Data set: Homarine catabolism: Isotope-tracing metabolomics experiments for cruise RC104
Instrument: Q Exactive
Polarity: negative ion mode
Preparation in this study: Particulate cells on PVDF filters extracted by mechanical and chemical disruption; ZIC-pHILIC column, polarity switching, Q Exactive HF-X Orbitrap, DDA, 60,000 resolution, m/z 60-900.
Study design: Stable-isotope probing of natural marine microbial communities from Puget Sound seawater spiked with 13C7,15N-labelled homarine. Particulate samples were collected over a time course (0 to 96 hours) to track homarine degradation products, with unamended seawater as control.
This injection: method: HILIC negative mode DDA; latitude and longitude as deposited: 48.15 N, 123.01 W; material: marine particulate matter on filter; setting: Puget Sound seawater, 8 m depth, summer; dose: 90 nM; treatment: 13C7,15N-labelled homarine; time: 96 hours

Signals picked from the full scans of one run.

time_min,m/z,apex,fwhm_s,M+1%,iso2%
8.61,156.9384,1.4e4,44,-,-
8.61,166.0611,1.4e4,13,-,-
8.63,242.0777,1.1e5,18,-,-
8.63,96.0554,5.1e4,8,-,-
8.63,177.0772,5.1e4,15,-,-
8.63,125.0344,5.0e4,8,-,-
8.63,121.0395,4.5e4,14,-,-
8.63,212.0161,4.5e4,28,-,-
8.63,146.0348,2.7e4,19,-,-
8.63,192.9716,2.3e4,15,-,-
8.63,119.0602,2.2e4,30,-,-
8.63,184.0620,1.8e4,12,-,-
8.66,137.0345,4.7e4,14,-,-
8.66,190.9741,4.3e4,34,-,-
8.66,74.0234,3.7e4,22,-,-
8.66,156.0556,2.0e4,22,-,-
8.66,123.6742,1.3e4,27,-,-
8.68,163.8954,6.0e4,9,-,-
8.68,165.8934,5.3e4,9,-,-
8.68,211.2780,5.1e4,9,-,-
8.68,212.1231,2.2e4,38,-,-
8.68,94.9916,1.4e4,7,-,-
8.70,212.0175,5.4e4,42,-,-
8.70,300.0085,3.9e4,10,-,-
8.70,302.0064,3.7e4,8,-,-
8.70,305.0176,1.9e4,5,-,-
8.72,61.0167,4.9e4,5,-,-
8.72,176.0919,2.3e4,12,-,-
8.72,211.0665,2.2e4,16,-,-
8.75,211.2790,5.8e4,16,-,-
8.75,254.8817,3.8e4,29,-,-
8.75,173.0459,3.0e4,22,-,-
8.75,183.0668,1.6e4,20,-,-
8.76,212.8743,6.7e4,22,-,-
8.76,61.0360,6.1e4,5,-,-
8.76,108.0190,4.6e4,10,-,-
8.76,84.0190,2.8e4,22,-,-
8.76,194.8992,1.8e4,10,-,-
8.76,115.0500,1.7e4,26,-,-
8.79,159.0666,4.8e4,4,-,-
8.81,96.9761,7.9e4,94,-,-
8.81,190.0213,4.1e4,11,-,-
8.81,96.9835,2.6e4,29,-,-
8.83,61.0169,8.0e4,19,-,-
8.83,243.7651,4.6e4,26,-,-
8.83,78.7367,2.4e4,19,-,-
8.85,148.1120,6.0e4,9,-,-
8.85,470.8615,4.7e4,21,-,-
8.85,241.7671,3.4e4,29,-,-
8.85,61.0089,2.0e4,34,-,-
8.85,211.7861,1.6e4,14,-,-
8.85,172.0230,1.4e4,13,-,-
8.87,78.9045,3.7e4,32,-,-
8.87,198.8242,3.3e4,22,-,-
8.87,106.9795,3.2e4,8,-,-
8.87,258.8131,2.2e4,12,-,-
8.89,455.8684,7.7e4,22,-,-
8.89,302.0247,6.0e4,13,-,-
8.89,207.8981,5.4e4,23,-,-
8.89,233.9315,4.0e4,16,-,-
8.89,181.8412,3.3e4,27,-,-
8.89,231.9654,2.1e4,9,-,-
8.91,266.7340,9.4e4,11,-,-
8.91,260.7402,8.6e4,10,-,-
8.91,459.8643,6.9e4,21,-,-
8.91,175.0602,6.4e4,16,-,-
8.91,133.0144,4.9e4,14,-,-
8.91,472.8594,3.7e4,26,-,-
8.91,151.0381,3.4e4,18,-,-
8.91,393.6640,3.4e4,46,-,-
8.91,220.8933,3.4e4,12,-,-
8.91,61.0139,3.2e4,30,-,-
8.91,229.9675,2.7e4,11,-,-
8.91,283.6309,2.4e4,612,-,-
8.91,461.8621,2.1e4,11,-,-
8.91,540.7693,1.8e4,6,-,-
8.93,457.8664,1.1e5,21,-,-
8.93,203.9021,5.8e4,22,-,-
8.93,200.8221,4.3e4,16,-,-
8.93,159.0664,4.0e4,7,-,-
8.93,215.9930,3.5e4,22,-,-
8.93,202.8199,3.1e4,27,-,-
8.93,189.0395,2.5e4,7,-,-
8.93,123.6541,1.8e4,70,-,-
8.95,158.8440,9.4e4,22,-,-
8.95,162.8399,8.7e4,28,-,-
8.95,80.9288,4.3e4,15,-,-
8.95,332.8824,4.2e4,14,-,-
8.95,330.8845,3.9e4,16,-,-
8.95,453.8703,2.3e4,10,-,-
8.95,123.6781,2.0e4,62,-,-
8.95,245.8075,1.8e4,21,-,-
8.97,153.9981,4.8e4,21,-,-
8.97,252.8837,3.6e4,19,-,-
8.97,146.0236,2.7e4,32,-,-
8.97,138.0184,1.7e4,7,-,-
8.99,298.6865,7.2e4,22,-,-
8.99,61.0362,6.4e4,15,-,-
8.99,300.6845,5.6e4,23,-,-
8.99,387.6703,4.0e4,10,-,-
